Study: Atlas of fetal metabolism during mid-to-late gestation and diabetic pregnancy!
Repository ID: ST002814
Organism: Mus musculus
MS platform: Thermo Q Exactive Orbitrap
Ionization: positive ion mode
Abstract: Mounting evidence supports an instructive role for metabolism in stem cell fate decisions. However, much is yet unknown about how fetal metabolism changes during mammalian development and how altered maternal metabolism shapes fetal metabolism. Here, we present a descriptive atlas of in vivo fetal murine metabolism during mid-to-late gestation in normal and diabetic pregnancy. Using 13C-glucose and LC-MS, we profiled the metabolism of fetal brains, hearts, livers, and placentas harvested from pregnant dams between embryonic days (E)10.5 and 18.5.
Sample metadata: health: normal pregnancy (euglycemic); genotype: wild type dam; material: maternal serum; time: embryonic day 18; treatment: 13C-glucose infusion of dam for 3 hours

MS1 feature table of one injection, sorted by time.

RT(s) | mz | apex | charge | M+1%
11 | 167.154 | 3.5e4 | - | -
21 | 212.137 | 1.4e4 | - | -
21 | 212.114 | 1.1e4 | - | -
21 | 315.251 | 6.0e3 | - | -
21 | 408.366 | 4.6e3 | - | -
21 | 356.013 | 3.8e3 | - | -
25 | 179.106 | 4.5e3 | - | -
28 | 148.034 | 4.9e3 | - | -
28 | 255.068 | 4.6e3 | - | -
28 | 283.102 | 4.2e3 | - | -
31 | 171.106 | 6.8e3 | - | -
31 | 177.085 | 4.6e3 | - | -
31 | 239.128 | 4.6e3 | - | -
31 | 344.890 | 4.2e3 | - | -
31 | 255.231 | 4.0e3 | - | -
35 | 207.133 | 5.7e3 | - | -
38 | 171.090 | 8.4e3 | - | -
38 | 177.148 | 4.3e3 | - | -
41 | 175.118 | 4.9e3 | - | -
45 | 212.064 | 2.9e4 | - | -
45 | 233.982 | 5.8e3 | - | -
45 | 300.927 | 4.5e3 | - | -
45 | 224.091 | 3.7e3 | - | -
48 | 171.120 | 6.5e3 | - | -
48 | 234.114 | 6.0e3 | - | -
48 | 134.081 | 5.5e3 | - | -
48 | 190.143 | 4.8e3 | - | -
48 | 405.221 | 4.5e3 | - | -
48 | 460.033 | 4.4e3 | - | -
48 | 246.169 | 4.4e3 | - | -
55 | 313.982 | 5.5e3 | - | -
55 | 174.148 | 4.4e3 | - | -
55 | 201.148 | 4.2e3 | - | -
59 | 115.095 | 5.6e3 | - | -
62 | 212.060 | 6.0e4 | - | -
62 | 212.114 | 8.8e3 | - | -
62 | 415.030 | 4.4e3 | - | -
62 | 215.138 | 4.2e3 | - | -
65 | 212.010 | 3.9e4 | - | -
65 | 262.123 | 6.0e3 | - | -
65 | 627.113 | 5.7e3 | - | -
65 | 186.106 | 5.7e3 | - | -
65 | 338.883 | 4.9e3 | - | -
65 | 344.891 | 4.8e3 | - | -
65 | 204.159 | 4.8e3 | - | -
65 | 218.101 | 4.8e3 | - | -
65 | 81.017 | 4.5e3 | - | -
65 | 299.257 | 4.1e3 | - | -
65 | 123.117 | 4.0e3 | - | -
69 | 212.179 | 3.3e4 | - | -
69 | 147.080 | 5.0e3 | - | -
69 | 104.067 | 4.3e3 | - | -
69 | 171.124 | 3.7e3 | - | -
72 | 212.137 | 1.7e4 | - | -
72 | 335.156 | 5.0e3 | - | -
85 | 391.744 | 2.7e5 | - | -
85 | 379.208 | 2.1e5 | - | -
88 | 463.781 | 2.7e5 | 2 | 92
88 | 433.780 | 2.1e5 | - | -
93 | 299.248 | 2.9e5 | - | -
93 | 354.335 | 2.9e5 | - | -
93 | 821.584 | 2.6e5 | - | -
96 | 391.283 | 2.4e5 | - | -
99 | 121.063 | 2.9e5 | - | -
99 | 789.609 | 2.8e5 | - | -
99 | 70.820 | 2.7e5 | - | -
99 | 224.200 | 2.7e5 | - | -
102 | 135.116 | 2.7e5 | - | -
102 | 171.101 | 2.7e5 | - | -
102 | 149.132 | 2.4e5 | - | -
102 | 334.309 | 2.2e5 | - | -
102 | 97.100 | 2.1e5 | - | -
104 | 281.391 | 2.7e5 | - | -
104 | 297.346 | 2.0e5 | - | -
104 | 480.307 | 2.0e5 | - | -
107 | 453.440 | 2.5e5 | - | -
110 | 115.075 | 2.8e5 | - | -
110 | 141.090 | 2.6e5 | - | -
110 | 272.257 | 2.5e5 | - | -
110 | 257.222 | 2.4e5 | - | -
110 | 228.195 | 2.1e5 | - | -
110 | 274.273 | 2.0e5 | - | -
113 | 496.461 | 2.9e5 | - | -
113 | 123.080 | 2.3e5 | - | -
113 | 214.179 | 1.8e5 | - | -
116 | 441.330 | 2.6e5 | - | -
116 | 628.491 | 2.4e5 | - | -
116 | 324.200 | 2.3e5 | - | -
116 | 512.333 | 2.1e5 | - | -
119 | 349.236 | 2.5e5 | - | -
119 | 186.112 | 2.5e5 | - | -
119 | 139.111 | 2.3e5 | - | -
119 | 149.023 | 2.0e5 | - | -
119 | 169.085 | 1.5e5 | - | -
121 | 111.117 | 2.1e5 | - | -
121 | 156.101 | 1.6e5 | - | -
124 | 872.767 | 2.4e5 | - | -
124 | 328.339 | 1.7e5 | - | -
124 | 348.224 | 1.6e5 | - | -
124 | 280.238 | 1.1e5 | - | -
